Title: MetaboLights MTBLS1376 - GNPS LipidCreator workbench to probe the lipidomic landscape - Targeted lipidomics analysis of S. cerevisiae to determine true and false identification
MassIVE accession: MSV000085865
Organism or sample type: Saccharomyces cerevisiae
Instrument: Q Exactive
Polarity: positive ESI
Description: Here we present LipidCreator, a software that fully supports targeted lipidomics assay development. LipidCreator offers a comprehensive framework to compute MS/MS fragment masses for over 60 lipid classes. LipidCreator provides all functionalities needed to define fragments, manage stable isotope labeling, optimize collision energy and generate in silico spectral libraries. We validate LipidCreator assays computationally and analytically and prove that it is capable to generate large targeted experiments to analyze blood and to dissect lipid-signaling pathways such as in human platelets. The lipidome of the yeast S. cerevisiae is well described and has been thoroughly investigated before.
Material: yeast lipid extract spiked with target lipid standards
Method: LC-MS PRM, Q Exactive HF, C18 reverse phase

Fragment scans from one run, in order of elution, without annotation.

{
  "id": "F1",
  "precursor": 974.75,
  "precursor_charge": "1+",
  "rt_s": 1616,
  "peaks": [[90.98,4],[226.95,30],[362.93,48],[430.91,100],[498.90,32],[566.89,15],[690.77,9],[712.26,5]]
}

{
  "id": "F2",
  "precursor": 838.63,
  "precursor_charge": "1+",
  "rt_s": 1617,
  "peaks": [[226.95,46],[294.94,12],[362.93,72],[430.91,100],[498.90,14],[588.79,6]]
}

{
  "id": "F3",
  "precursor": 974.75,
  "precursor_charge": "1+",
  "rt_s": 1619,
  "peaks": [[226.95,22],[303.49,10],[362.93,47],[430.91,100],[498.90,27],[566.89,17],[712.72,7]]
}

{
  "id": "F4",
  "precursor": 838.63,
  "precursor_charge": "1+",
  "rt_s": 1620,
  "peaks": [[226.95,44],[294.94,10],[303.47,10],[362.93,80],[430.91,100],[498.90,15],[712.94,6]]
}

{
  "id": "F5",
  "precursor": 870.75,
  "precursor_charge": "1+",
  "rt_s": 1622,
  "peaks": [[211.95,100],[303.47,12],[473.79,4],[831.44,5]]
}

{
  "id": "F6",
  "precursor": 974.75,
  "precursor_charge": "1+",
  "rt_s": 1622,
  "peaks": [[226.95,20],[294.94,5],[362.93,48],[430.91,100],[498.90,33],[566.89,17],[634.88,7],[713.30,6],[724.77,6]]
}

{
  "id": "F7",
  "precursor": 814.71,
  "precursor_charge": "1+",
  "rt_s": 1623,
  "peaks": [[90.98,6],[158.96,4],[184.07,17],[211.70,100],[211.72,23],[217.57,4],[226.95,17],[238.68,4],[303.47,9],[325.58,4],[421.34,4]]
}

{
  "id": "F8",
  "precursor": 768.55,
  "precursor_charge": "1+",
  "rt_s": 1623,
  "peaks": [[56.00,5],[60.58,4],[60.58,4],[63.05,4],[63.10,5],[65.68,5],[90.98,5],[93.26,5],[149.93,5],[160.35,4],[166.18,4],[197.50,4],[211.95,31],[211.96,100],[239.03,4],[303.49,18],[318.71,4],[530.49,6]]
}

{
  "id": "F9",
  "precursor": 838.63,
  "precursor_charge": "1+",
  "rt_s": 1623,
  "peaks": [[158.96,6],[226.95,53],[294.94,14],[362.93,70],[430.91,100],[498.90,17],[566.89,5],[588.79,5],[712.56,6]]
}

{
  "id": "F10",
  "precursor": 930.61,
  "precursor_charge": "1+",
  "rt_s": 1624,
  "peaks": [[65.42,5],[65.53,4],[65.71,5],[65.74,5],[68.20,4],[68.24,4],[68.38,5],[68.46,5],[74.47,4],[77.99,4],[100.38,4],[136.27,4],[200.63,4],[211.95,35],[211.96,100],[226.95,18],[317.90,6],[337.38,6],[360.01,5],[453.88,4],[454.88,5],[458.33,4]]
}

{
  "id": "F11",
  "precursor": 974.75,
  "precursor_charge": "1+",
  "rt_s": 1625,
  "peaks": [[158.96,5],[211.95,21],[211.96,8],[226.95,30],[294.94,6],[362.93,47],[430.91,100],[498.90,32],[566.89,19],[634.88,7]]
}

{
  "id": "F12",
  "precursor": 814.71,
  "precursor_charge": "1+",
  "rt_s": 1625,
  "peaks": [[65.20,6],[74.85,6],[77.30,6],[83.66,6],[87.50,6],[90.98,8],[119.05,6],[120.55,6],[123.63,5],[153.64,5],[177.89,5],[184.07,28],[211.70,100],[211.72,65],[226.95,12],[284.54,5],[286.01,6],[287.34,6],[303.49,24],[308.80,6],[394.23,6],[591.23,6]]
}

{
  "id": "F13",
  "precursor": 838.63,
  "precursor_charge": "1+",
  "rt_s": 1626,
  "peaks": [[90.98,5],[158.96,8],[226.95,53],[294.94,14],[303.47,5],[362.93,81],[430.91,100],[498.90,16],[566.89,7]]
}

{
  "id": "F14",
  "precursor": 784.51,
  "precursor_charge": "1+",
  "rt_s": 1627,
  "peaks": [[54.76,5],[58.69,6],[59.37,5],[60.08,6],[60.79,5],[64.91,5],[67.73,7],[67.82,5],[77.23,6],[90.01,6],[90.98,29],[120.63,6],[139.47,7],[158.96,46],[208.00,5],[226.95,100],[242.46,6],[323.35,6],[362.93,7],[513.40,7],[594.83,8],[712.98,27]]
}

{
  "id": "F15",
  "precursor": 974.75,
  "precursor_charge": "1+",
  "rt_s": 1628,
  "peaks": [[90.98,5],[158.96,6],[226.95,35],[294.94,7],[362.93,55],[430.91,100],[498.90,32],[566.89,22],[634.88,6],[702.86,4]]
}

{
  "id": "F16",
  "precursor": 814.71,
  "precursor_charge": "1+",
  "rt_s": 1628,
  "peaks": [[73.92,4],[84.17,5],[184.07,14],[211.70,17],[211.71,100],[226.95,7],[542.82,4]]
}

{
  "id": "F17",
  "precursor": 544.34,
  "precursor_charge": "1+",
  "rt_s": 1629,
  "peaks": [[57.68,4],[60.08,4],[82.53,4],[202.93,4],[211.77,35],[211.78,100],[303.49,18],[312.91,5],[459.72,6]]
}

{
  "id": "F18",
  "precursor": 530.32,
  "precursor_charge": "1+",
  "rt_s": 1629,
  "peaks": [[53.16,6],[60.69,5],[65.52,5],[68.02,6],[73.03,7],[79.95,5],[125.80,6],[133.09,9],[134.02,5],[211.92,34],[211.94,32],[211.96,100],[211.97,52],[211.98,7],[287.86,5],[289.80,6],[303.49,16],[359.21,28],[480.04,6],[485.35,8],[495.44,6],[530.37,22]]
}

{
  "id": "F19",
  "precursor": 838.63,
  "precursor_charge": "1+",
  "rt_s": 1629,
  "peaks": [[90.98,7],[158.96,9],[226.95,56],[294.94,13],[362.93,78],[430.91,100],[498.90,18],[566.89,8]]
}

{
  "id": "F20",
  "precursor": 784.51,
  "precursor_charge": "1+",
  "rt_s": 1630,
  "peaks": [[60.03,4],[64.99,5],[65.05,4],[65.12,6],[84.68,5],[90.98,25],[92.19,4],[123.29,4],[127.85,4],[158.96,35],[170.20,5],[184.05,4],[208.00,5],[222.92,4],[226.95,100],[260.83,4],[303.47,14],[312.23,5],[362.93,6],[565.08,4],[594.84,6],[711.59,21]]
}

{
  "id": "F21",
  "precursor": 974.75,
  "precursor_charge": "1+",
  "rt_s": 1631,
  "peaks": [[90.98,4],[158.96,8],[226.95,32],[294.94,8],[362.93,50],[430.91,100],[498.90,33],[566.89,19],[634.88,6],[702.86,4]]
}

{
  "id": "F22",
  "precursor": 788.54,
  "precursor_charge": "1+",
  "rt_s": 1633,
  "peaks": [[67.77,4],[67.87,4],[73.72,5],[84.39,4],[108.04,4],[117.99,4],[119.89,4],[124.03,5],[158.96,6],[184.07,5],[208.12,4],[226.95,7],[303.47,17],[362.92,4],[538.78,7],[560.76,28],[587.92,4],[606.77,17],[628.75,100],[696.74,19],[712.99,9],[713.06,9]]
}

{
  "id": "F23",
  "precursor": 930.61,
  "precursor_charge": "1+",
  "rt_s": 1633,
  "peaks": [[67.03,6],[72.97,6],[73.74,7],[88.90,6],[116.88,6],[125.48,6],[147.86,6],[206.17,6],[258.18,7],[303.47,22],[322.37,7],[348.87,7],[520.93,7],[522.69,6],[573.48,7],[702.71,53],[712.78,11],[742.69,8],[770.69,100],[810.68,36],[838.67,13],[912.36,8]]
}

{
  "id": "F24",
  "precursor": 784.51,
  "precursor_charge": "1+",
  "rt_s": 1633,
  "peaks": [[55.41,5],[60.48,7],[65.68,6],[71.55,7],[85.05,6],[103.94,5],[104.68,6],[119.74,6],[134.78,6],[158.96,7],[208.00,24],[211.90,13],[211.92,62],[211.94,40],[211.95,100],[211.97,44],[226.95,24],[270.69,6],[303.47,12],[453.18,6],[481.31,6],[592.23,6]]
}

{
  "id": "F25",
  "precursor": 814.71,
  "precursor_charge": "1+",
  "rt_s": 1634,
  "peaks": [[65.65,5],[65.72,5],[71.37,5],[74.48,5],[74.54,5],[116.28,5],[123.92,5],[171.09,5],[184.07,24],[211.90,9],[211.93,28],[211.95,100],[211.96,58],[239.63,5],[303.47,9],[348.53,6],[457.19,5],[499.72,5],[516.43,5],[606.11,5],[704.56,5],[780.74,6]]
}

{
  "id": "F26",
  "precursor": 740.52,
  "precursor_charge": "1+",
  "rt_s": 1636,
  "peaks": [[53.43,6],[62.66,7],[65.03,6],[67.56,6],[75.33,6],[79.56,6],[93.70,6],[123.97,7],[135.08,6],[179.00,6],[211.90,29],[211.92,76],[211.94,37],[211.95,100],[211.96,61],[211.98,9],[242.71,6],[303.49,18],[308.40,6],[344.72,6],[472.82,6],[474.24,7]]
}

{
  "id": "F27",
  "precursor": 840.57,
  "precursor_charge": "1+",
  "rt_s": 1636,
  "peaks": [[303.47,7],[528.78,24],[546.79,100],[608.74,5],[626.76,12],[644.77,27],[712.65,5]]
}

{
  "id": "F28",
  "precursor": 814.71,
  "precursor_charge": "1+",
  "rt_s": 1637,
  "peaks": [[67.91,4],[130.82,4],[211.71,100],[211.72,23],[303.49,16],[541.06,4],[595.03,4]]
}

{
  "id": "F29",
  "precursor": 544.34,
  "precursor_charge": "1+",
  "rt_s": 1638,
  "peaks": [[67.86,5],[70.57,4],[121.22,4],[130.13,4],[156.73,4],[211.77,100],[211.79,24],[237.99,5],[303.47,12],[315.63,5],[465.13,4],[495.99,4]]
}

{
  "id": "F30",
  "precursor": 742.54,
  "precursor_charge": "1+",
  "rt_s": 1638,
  "peaks": [[211.92,19],[211.94,14],[211.95,23],[211.96,60],[211.97,14],[510.77,4],[528.78,65],[546.79,100],[608.74,5]]
}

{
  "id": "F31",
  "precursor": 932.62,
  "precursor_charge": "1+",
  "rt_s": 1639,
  "peaks": [[70.22,5],[74.54,4],[80.95,5],[120.97,8],[125.82,6],[129.12,4],[147.38,5],[151.19,4],[155.21,4],[177.79,4],[180.73,4],[211.91,23],[211.93,25],[211.96,100],[211.97,40],[236.75,5],[285.49,6],[426.95,5],[540.78,7]]
}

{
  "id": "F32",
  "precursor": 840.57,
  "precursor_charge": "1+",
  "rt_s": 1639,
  "peaks": [[59.64,4],[65.09,5],[67.73,4],[70.64,6],[125.18,4],[310.54,4],[334.05,4],[337.79,4],[408.96,4],[450.90,4],[528.78,19],[546.79,100],[598.90,5],[626.75,5],[644.76,22],[712.42,19]]
}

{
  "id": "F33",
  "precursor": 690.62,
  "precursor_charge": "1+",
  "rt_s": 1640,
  "peaks": [[62.89,5],[68.43,5],[71.34,4],[78.46,4],[149.40,5],[211.90,6],[211.93,18],[211.94,17],[211.95,100],[211.97,22],[244.88,5],[285.01,5],[293.37,5],[363.03,5],[458.67,4],[538.27,4],[582.88,5],[590.86,4],[641.73,5],[672.71,5],[681.71,13],[690.72,6]]
}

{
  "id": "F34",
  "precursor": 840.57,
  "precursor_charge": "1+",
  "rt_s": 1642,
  "peaks": [[63.08,5],[63.12,5],[81.50,5],[93.85,6],[107.54,5],[108.88,5],[111.53,5],[160.48,5],[211.95,100],[211.96,58],[226.08,6],[303.47,24],[350.98,5],[409.17,5],[492.95,5],[528.78,8],[546.79,73],[564.35,5],[613.27,5],[644.76,23],[669.59,7],[754.19,5]]
}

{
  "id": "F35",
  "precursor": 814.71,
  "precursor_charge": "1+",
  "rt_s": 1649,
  "peaks": [[102.86,5],[108.72,4],[147.76,4],[211.70,100],[211.72,23],[225.83,4],[231.98,4],[303.47,18],[477.84,4],[508.51,5],[717.74,5]]
}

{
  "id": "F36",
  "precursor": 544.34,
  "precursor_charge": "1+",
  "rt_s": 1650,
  "peaks": [[54.84,6],[55.12,7],[55.49,6],[63.25,6],[65.11,6],[65.13,6],[65.15,6],[70.80,7],[73.91,7],[81.95,7],[104.00,6],[109.61,6],[125.28,6],[135.89,6],[178.58,8],[191.66,7],[211.77,88],[211.79,100],[303.47,15],[314.64,7],[365.31,7],[524.32,6]]
}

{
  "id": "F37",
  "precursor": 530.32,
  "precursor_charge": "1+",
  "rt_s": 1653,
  "peaks": [[50.29,4],[60.43,4],[60.44,6],[63.16,4],[65.63,4],[68.20,5],[81.21,5],[115.17,5],[149.95,5],[202.05,4],[202.62,4],[204.58,4],[211.96,100],[211.97,18],[257.21,5],[302.43,4],[303.49,20],[313.27,6],[322.96,5],[382.72,6],[386.06,4],[495.44,14]]
}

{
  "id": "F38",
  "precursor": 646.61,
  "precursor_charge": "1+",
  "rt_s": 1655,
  "peaks": [[54.61,5],[55.99,5],[58.57,5],[60.58,5],[65.58,5],[68.19,5],[74.45,5],[85.34,4],[111.47,5],[120.83,5],[144.18,4],[154.09,4],[204.20,5],[211.95,100],[211.97,31],[231.11,5],[303.49,23],[307.02,5],[384.78,5],[443.05,5],[482.04,5],[524.78,5]]
}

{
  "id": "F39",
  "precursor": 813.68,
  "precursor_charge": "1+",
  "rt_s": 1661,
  "peaks": [[58.28,5],[68.27,4],[71.35,5],[73.73,5],[133.39,5],[157.01,4],[211.95,14],[211.96,100],[240.46,5],[263.10,4],[303.49,11],[449.11,5]]
}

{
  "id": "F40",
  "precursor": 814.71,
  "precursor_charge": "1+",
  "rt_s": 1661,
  "peaks": [[65.06,4],[75.44,5],[77.22,4],[80.75,4],[102.58,4],[104.58,4],[124.73,4],[211.70,36],[211.71,100],[289.62,4],[299.51,4],[303.49,14],[508.49,5],[614.59,5],[654.54,5]]
}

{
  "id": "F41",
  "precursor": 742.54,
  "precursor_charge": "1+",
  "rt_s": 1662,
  "peaks": [[66.62,4],[68.06,4],[211.96,100],[240.86,4],[299.22,4],[303.49,13],[387.78,4],[528.78,18],[546.79,30]]
}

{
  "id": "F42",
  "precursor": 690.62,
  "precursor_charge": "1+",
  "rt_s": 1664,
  "peaks": [[60.60,5],[61.21,5],[63.02,5],[65.37,4],[65.56,5],[68.21,5],[75.61,5],[77.85,5],[79.92,5],[83.21,4],[93.48,5],[94.99,4],[127.68,5],[199.54,5],[211.95,37],[211.96,100],[224.42,5],[231.87,4],[243.60,4],[303.47,10],[603.78,5],[631.57,5]]
}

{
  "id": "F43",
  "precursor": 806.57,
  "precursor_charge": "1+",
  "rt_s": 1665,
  "peaks": [[63.03,9],[63.03,8],[65.58,6],[65.63,7],[65.65,6],[68.34,6],[68.39,6],[71.26,7],[71.44,6],[89.11,6],[90.71,6],[107.90,6],[117.77,6],[123.55,6],[180.12,6],[186.73,6],[211.95,100],[211.97,50],[217.97,7],[218.94,36],[303.49,20],[787.15,6]]
}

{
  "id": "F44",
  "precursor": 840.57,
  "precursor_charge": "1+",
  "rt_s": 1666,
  "peaks": [[65.45,4],[211.96,100],[303.49,17],[528.78,7],[546.79,27],[644.76,7]]
}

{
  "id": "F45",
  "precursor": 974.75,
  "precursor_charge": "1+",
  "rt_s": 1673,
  "peaks": [[68.44,6],[93.80,7],[95.33,5],[98.14,5],[101.35,6],[109.01,5],[128.85,6],[137.89,6],[151.31,6],[158.40,7],[211.95,65],[211.96,100],[219.39,6],[283.61,7],[284.32,6],[303.47,28],[360.18,6],[395.85,6],[421.54,5],[462.10,6],[465.27,7]]
}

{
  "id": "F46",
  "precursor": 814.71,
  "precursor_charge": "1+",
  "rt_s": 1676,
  "peaks": [[70.72,4],[189.64,4],[210.85,4],[211.71,100],[211.72,14],[303.47,16],[305.77,4]]
}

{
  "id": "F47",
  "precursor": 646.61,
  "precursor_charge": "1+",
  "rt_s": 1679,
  "peaks": [[51.74,5],[51.92,5],[57.92,5],[58.25,6],[60.44,5],[62.99,6],[65.62,7],[71.29,5],[71.37,5],[74.35,6],[77.79,5],[94.46,6],[98.59,6],[102.63,6],[147.48,5],[187.46,5],[201.58,5],[211.95,100],[211.97,48],[303.49,22],[433.56,6],[486.53,6]]
}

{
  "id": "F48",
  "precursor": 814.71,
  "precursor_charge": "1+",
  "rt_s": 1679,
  "peaks": [[67.84,4],[70.75,4],[86.45,4],[135.84,4],[168.67,4],[193.40,4],[211.71,100],[211.72,22],[269.34,4],[303.49,18],[338.77,4],[716.68,4],[812.44,4]]
}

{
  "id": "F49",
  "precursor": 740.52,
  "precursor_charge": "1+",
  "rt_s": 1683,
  "peaks": [[60.55,5],[63.04,4],[71.34,4],[121.47,5],[147.11,4],[156.11,4],[211.95,100],[211.97,15],[258.72,4],[303.47,11],[512.66,4]]
}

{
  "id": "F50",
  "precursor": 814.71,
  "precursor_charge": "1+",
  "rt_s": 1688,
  "peaks": [[64.40,4],[65.67,5],[67.85,5],[73.96,4],[80.54,4],[80.73,4],[84.52,5],[93.67,4],[102.00,5],[102.93,4],[103.79,4],[200.90,4],[211.71,100],[211.72,30],[273.28,4],[303.47,12],[307.49,4],[353.71,5],[366.33,5],[537.56,4],[619.07,5],[815.07,5]]
}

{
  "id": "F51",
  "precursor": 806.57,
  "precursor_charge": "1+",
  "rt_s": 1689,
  "peaks": [[57.31,5],[58.26,5],[58.27,6],[60.60,6],[60.64,5],[65.52,5],[71.23,6],[71.31,5],[85.29,6],[91.49,6],[105.44,6],[202.75,6],[211.95,100],[211.97,67],[218.94,45],[226.49,5],[323.52,6],[331.03,6],[358.41,6],[378.19,6],[414.80,7],[604.48,6]]
}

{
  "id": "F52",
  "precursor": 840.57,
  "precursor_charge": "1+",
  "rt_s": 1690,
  "peaks": [[60.45,6],[60.64,7],[65.45,7],[65.58,6],[68.38,7],[71.36,7],[71.39,7],[74.27,6],[77.68,6],[106.34,6],[107.98,6],[169.82,6],[177.06,7],[181.48,6],[206.64,7],[211.95,100],[211.96,78],[248.66,7],[275.98,7],[321.52,7],[546.79,15],[831.57,8]]
}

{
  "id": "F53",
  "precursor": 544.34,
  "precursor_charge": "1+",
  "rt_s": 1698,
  "peaks": [[60.11,6],[61.56,6],[61.86,5],[67.70,6],[73.92,7],[74.01,5],[75.24,6],[77.11,6],[77.20,6],[86.51,6],[99.69,6],[120.16,5],[133.69,6],[180.13,5],[211.78,100],[211.79,54],[236.14,5],[245.21,5],[271.59,6],[271.77,5],[303.47,22],[327.89,5]]
}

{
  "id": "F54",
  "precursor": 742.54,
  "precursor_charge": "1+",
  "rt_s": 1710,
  "peaks": [[60.53,5],[68.34,4],[89.05,4],[106.77,5],[139.57,4],[155.74,4],[190.98,5],[196.30,4],[211.95,26],[211.97,100],[224.61,4],[275.69,5],[303.47,10],[546.79,5],[585.30,5],[670.00,4],[740.15,5]]
}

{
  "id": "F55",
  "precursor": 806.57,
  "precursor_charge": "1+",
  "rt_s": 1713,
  "peaks": [[60.60,4],[65.60,4],[68.37,5],[77.88,4],[93.50,4],[134.88,5],[143.46,5],[211.96,100],[218.94,9],[303.49,16],[333.49,4],[335.42,4],[414.80,6],[461.45,4]]
}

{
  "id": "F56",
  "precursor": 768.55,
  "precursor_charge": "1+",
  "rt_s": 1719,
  "peaks": [[65.53,4],[211.96,100],[319.73,4],[376.85,18],[474.83,18]]
}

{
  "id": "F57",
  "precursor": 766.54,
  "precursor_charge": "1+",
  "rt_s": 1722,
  "peaks": [[55.77,4],[66.85,5],[68.22,5],[74.31,5],[93.82,5],[116.96,5],[117.49,4],[132.55,4],[211.95,31],[211.96,100],[303.47,19],[369.74,5],[549.53,4],[758.98,5]]
}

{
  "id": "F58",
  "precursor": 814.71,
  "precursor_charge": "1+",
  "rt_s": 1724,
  "peaks": [[89.88,4],[122.45,4],[211.70,17],[211.71,100],[303.49,18]]
}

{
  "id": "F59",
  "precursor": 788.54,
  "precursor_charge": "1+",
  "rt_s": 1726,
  "peaks": [[60.55,4],[60.59,4],[60.61,4],[62.98,5],[74.67,4],[77.91,4],[78.72,4],[85.29,4],[100.81,4],[112.79,4],[136.27,4],[150.79,5],[203.79,4],[211.96,100],[211.97,17],[303.49,11],[343.91,4],[358.03,4],[548.05,4]]
}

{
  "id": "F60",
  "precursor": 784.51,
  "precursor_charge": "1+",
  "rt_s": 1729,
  "peaks": [[60.53,5],[62.98,6],[68.41,4],[74.30,5],[88.11,4],[159.00,4],[180.70,4],[183.36,4],[211.95,32],[211.96,100],[254.99,5],[355.79,4],[357.67,5],[365.75,4],[392.82,28],[484.67,5],[624.67,5],[681.60,6],[744.71,5]]
}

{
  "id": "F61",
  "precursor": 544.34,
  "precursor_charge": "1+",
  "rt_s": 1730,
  "peaks": [[64.87,4],[70.72,5],[90.51,4],[211.77,26],[211.79,100],[244.91,4],[303.47,20],[319.17,4]]
}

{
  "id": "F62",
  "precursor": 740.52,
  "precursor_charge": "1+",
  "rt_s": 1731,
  "peaks": [[52.72,4],[55.34,5],[60.54,4],[60.63,4],[65.47,5],[65.58,5],[68.26,4],[68.39,4],[93.57,5],[122.69,5],[126.61,4],[127.54,5],[155.79,5],[183.36,4],[211.96,100],[211.97,16],[241.01,4],[303.47,20],[403.90,5]]
}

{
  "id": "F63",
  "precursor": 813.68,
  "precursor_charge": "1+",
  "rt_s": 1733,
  "peaks": [[60.41,6],[60.62,7],[63.04,7],[65.56,6],[65.67,7],[103.81,7],[109.17,6],[113.05,6],[123.83,7],[125.83,7],[134.05,6],[138.17,6],[210.44,6],[211.95,81],[211.97,100],[240.25,7],[303.47,20],[436.04,7],[707.07,6],[708.68,7],[722.88,6],[750.55,7]]
}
